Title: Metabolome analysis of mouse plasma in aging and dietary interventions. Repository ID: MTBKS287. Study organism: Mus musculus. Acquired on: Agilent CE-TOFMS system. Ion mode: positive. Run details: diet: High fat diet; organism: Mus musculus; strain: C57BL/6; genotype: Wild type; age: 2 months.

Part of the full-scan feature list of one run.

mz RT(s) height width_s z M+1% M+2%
64.020 237 3.2e3 8 - - -
67.021 237 3.1e3 5 - - -
457.353 237 3.0e3 26 - - -
151.089 238 3.8e3 3 - - -
66.195 239 1.2e4 7 - - -
66.549 239 4.7e3 7 - - -
64.975 240 2.8e3 7 - - -
67.304 240 2.6e3 10 - - -
68.021 241 4.0e3 13 - - -
425.213 242 6.7e3 17 - - -
66.540 242 4.9e3 12 - - -
151.095 242 3.7e3 6 - - -
64.016 242 3.6e3 6 - - -
66.719 242 3.9e3 5 - - -
162.991 242 3.9e3 61 - - -
297.239 245 2.9e3 17 - - -
64.020 247 3.4e3 5 - - -
162.995 248 3.3e3 6 - - -
107.072 250 3.8e3 7 - - -
97.203 250 2.6e3 5 - - -
55.037 251 1.1e4 12 - - -
151.095 252 3.5e3 7 - - -
67.162 252 3.3e3 5 - - -
68.076 254 2.7e3 11 - - -
164.984 254 2.8e3 15 - - -
68.018 255 4.1e3 3 - - -
165.059 256 4.4e3 9 - - -
151.089 256 3.7e3 13 - - -
107.069 256 3.9e3 18 - - -
425.220 257 6.6e3 8 - - -
66.160 259 1.3e4 27 - - -
162.996 259 3.2e3 6 - - -
182.033 260 3.3e3 121 - - -
68.023 262 3.9e3 11 - - -
457.346 262 2.6e3 6 - - -
66.230 263 8.3e3 8 - - -
107.073 263 3.7e3 6 - - -
66.945 264 3.2e3 6 - - -
64.984 264 2.7e3 4 - - -
65.865 264 1.1e4 5 - - -
